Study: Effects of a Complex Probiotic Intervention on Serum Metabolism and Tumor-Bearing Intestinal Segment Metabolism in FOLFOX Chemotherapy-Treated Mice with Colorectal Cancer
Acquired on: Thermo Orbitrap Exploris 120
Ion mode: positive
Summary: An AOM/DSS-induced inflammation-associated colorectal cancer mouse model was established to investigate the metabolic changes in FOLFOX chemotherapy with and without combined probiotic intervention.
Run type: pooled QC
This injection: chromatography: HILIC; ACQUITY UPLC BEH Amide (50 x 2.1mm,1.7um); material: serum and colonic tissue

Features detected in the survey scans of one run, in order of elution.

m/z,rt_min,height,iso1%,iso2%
622.408,1.44,1.7e6,38,-
506.287,1.44,9.9e5,24,-
578.271,1.44,7.7e5,30,-
334.100,1.44,6.7e5,-,-
748.527,1.44,4.6e5,53,-
231.058,1.44,4.2e5,-,-
248.064,1.44,4.0e5,-,-
156.040,1.44,3.9e5,-,-
832.583,1.44,3.5e5,-,-
804.552,1.44,3.3e5,52,-
751.544,1.44,2.6e5,-,-
482.288,1.45,5.9e5,32,-
317.189,1.45,5.6e5,-,-
289.150,1.45,5.5e5,-,-
264.053,1.45,5.1e5,-,-
190.050,1.45,4.7e5,-,-
110.071,1.45,4.6e5,-,-
306.964,1.45,3.9e5,-,-
353.143,1.45,3.9e5,-,-
454.273,1.45,3.2e5,-,-
327.106,1.45,2.9e5,-,-
220.044,1.45,2.8e5,-,-
236.018,1.45,2.5e5,-,-
470.326,1.46,5.0e5,27,-
369.116,1.46,4.3e5,-,-
331.161,1.46,3.9e5,-,-
113.046,1.46,3.3e5,-,-
494.361,1.46,3.2e5,-,-
129.102,1.46,2.7e5,-,-
269.009,1.46,2.5e5,-,-
96.922,1.47,4.8e5,-,-
341.122,1.47,4.5e5,-,-
381.224,1.47,3.9e5,-,-
303.166,1.47,3.1e5,-,-
361.991,1.47,3.1e5,-,-
325.148,1.47,2.6e5,-,-
780.551,1.49,5.5e5,-,-
796.524,1.49,3.6e5,49,-
756.553,1.49,3.6e5,-,-
538.350,1.49,3.5e5,40,-
112.896,1.49,3.4e5,-,-
820.525,1.49,2.8e5,-,-
752.557,1.49,2.7e5,-,-
122.081,1.50,5.9e5,-,-
365.134,1.50,3.3e5,-,-
105.066,1.50,3.1e5,-,-
240.069,1.50,2.8e5,-,-
164.057,1.51,1.1e6,-,-
798.539,1.51,3.3e5,41,-
412.342,1.52,9.8e5,26,-
446.326,1.52,8.5e5,33,-
126.066,1.52,5.3e5,-,-
97.039,1.52,3.0e5,-,-
155.054,1.53,3.1e6,-,-
265.154,1.53,3.0e6,17,-
414.357,1.53,2.7e6,27,5
271.092,1.53,9.1e5,-,-
561.356,1.53,3.5e5,-,-
468.345,1.53,2.9e5,-,-
533.325,1.54,2.5e6,30,6
594.376,1.54,2.4e6,32,-
480.276,1.54,1.3e6,25,-
171.028,1.54,1.2e6,-,-
516.299,1.54,9.3e5,34,-
608.392,1.54,9.0e5,33,-
538.280,1.54,7.2e5,39,-
554.254,1.54,6.6e5,33,-
421.247,1.54,6.0e5,-,-
90.066,1.54,5.7e5,-,-
376.189,1.54,4.5e5,-,-
143.995,1.55,4.3e5,-,-
201.937,1.55,4.2e5,-,-
185.963,1.55,3.7e5,-,-
657.290,1.55,2.7e5,-,-
478.330,1.55,2.5e5,-,-
263.142,1.56,3.2e6,12,3
422.326,1.56,1.0e6,29,-
123.988,1.56,4.2e5,-,-
216.098,1.56,3.3e5,-,-
336.101,1.57,2.3e6,18,-
807.636,1.57,9.9e5,53,-
318.181,1.57,8.6e5,22,-
235.111,1.57,4.1e5,-,-
186.112,1.57,4.0e5,-,-
196.083,1.57,3.9e5,-,-
113.071,1.57,3.9e5,-,-
678.433,1.57,2.4e5,43,-
225.090,1.58,1.8e6,-,-
835.665,1.58,1.1e6,45,20
182.048,1.58,8.3e5,-,-
163.050,1.58,7.8e5,-,-
851.639,1.58,7.5e5,46,23
180.088,1.58,7.0e5,-,-
99.055,1.58,4.8e5,-,-
210.079,1.58,4.5e5,-,-
350.086,1.58,3.8e5,-,-
219.076,1.58,3.3e5,-,-
357.347,1.58,2.5e5,-,-
833.650,1.60,1.5e6,54,-
75.100,1.60,8.5e5,-,-
140.118,1.60,4.6e5,-,-
90.410,1.60,4.2e5,-,-
452.314,1.60,3.3e5,-,-
136.062,1.61,3.0e6,-,-
312.130,1.61,2.5e6,13,-
849.624,1.61,1.1e6,52,-
799.668,1.61,7.4e5,53,-
90.186,1.61,7.1e5,-,-
166.051,1.61,4.6e5,-,-
384.310,1.61,4.2e5,-,-
831.634,1.61,3.8e5,49,-
805.620,1.61,3.4e5,-,-
90.297,1.61,3.3e5,-,-
396.311,1.62,1.5e6,27,-
78.175,1.62,1.1e6,-,-
118.032,1.62,9.3e5,-,-
394.295,1.62,8.0e5,28,-
464.386,1.62,7.7e5,27,-
227.114,1.62,6.0e5,-,-
581.364,1.62,4.7e5,-,-
74.060,1.62,3.9e5,-,-
184.003,1.62,3.5e5,-,-
797.655,1.62,3.3e5,52,-
590.454,1.62,3.3e5,38,-
847.608,1.62,2.5e5,58,-
440.337,1.62,2.5e5,-,-
275.135,1.62,2.4e5,-,-
783.637,1.63,3.5e6,51,-
707.592,1.63,1.2e6,15,-
293.059,1.63,1.1e6,-,-
335.127,1.63,9.2e5,-,-
78.287,1.63,8.9e5,-,-
380.185,1.63,6.9e5,-,-
286.089,1.63,4.4e5,-,-
302.063,1.63,3.9e5,-,-
795.576,1.63,2.6e5,-,-
781.621,1.64,5.4e5,54,-
638.438,1.64,4.4e5,31,-
779.605,1.64,4.2e5,54,-
281.098,1.64,4.1e5,-,-
187.053,1.64,3.4e5,-,-
416.300,1.64,2.9e5,-,-
382.295,1.64,2.8e5,-,-
244.129,1.64,2.7e5,-,-
580.360,1.65,1.5e6,-,-
392.279,1.65,1.1e6,24,-
358.295,1.65,9.0e5,24,-
336.070,1.65,5.1e5,-,-
337.237,1.65,4.1e5,-,-
415.291,1.65,4.0e5,-,-
650.403,1.65,3.6e5,-,-
418.316,1.65,3.1e5,-,-
320.096,1.65,3.1e5,-,-
370.295,1.66,3.5e6,24,-
259.103,1.66,9.2e5,-,-
115.086,1.66,8.1e5,-,-
728.575,1.66,5.9e5,-,-
165.066,1.66,4.7e5,-,-
130.159,1.66,4.7e5,-,-
755.606,1.66,4.0e5,57,-
336.137,1.66,3.7e5,-,-
242.113,1.66,2.5e5,-,-
126.102,1.66,2.5e5,-,-
77.951,1.67,1.3e6,-,-
751.573,1.67,1.2e6,49,-
753.589,1.67,1.0e6,48,-
132.102,1.67,9.7e5,-,-
767.545,1.67,9.5e5,69,-
769.561,1.67,7.6e5,41,-
562.422,1.67,7.3e5,45,-
743.606,1.67,6.7e5,46,-
88.076,1.67,3.7e5,-,-
745.622,1.67,3.5e5,-,-
546.391,1.67,3.1e5,39,-
414.321,1.67,2.7e5,-,-
810.531,1.67,2.7e5,-,-
548.407,1.68,1.6e6,32,-
379.295,1.68,1.5e6,20,-
81.066,1.68,1.1e6,-,-
739.514,1.68,1.1e6,47,-
368.279,1.68,1.0e6,24,-
81.290,1.68,8.8e5,-,-
714.562,1.68,6.5e5,-,-
436.355,1.68,5.9e5,-,-
329.316,1.68,5.4e5,-,-
124.024,1.68,5.0e5,-,-
522.392,1.68,4.9e5,-,-
81.178,1.68,4.6e5,-,-
81.401,1.68,3.7e5,-,-
716.060,1.68,2.6e5,-,-
601.405,1.68,2.6e5,-,-
717.589,1.69,3.4e6,45,12
329.149,1.69,2.5e6,25,-
140.002,1.69,2.4e6,-,-
264.107,1.69,2.4e6,12,-
534.392,1.69,1.8e6,33,-
715.574,1.69,8.6e5,32,-
536.406,1.69,7.5e5,37,-
80.618,1.69,5.9e5,-,-
988.654,1.69,4.2e5,63,-
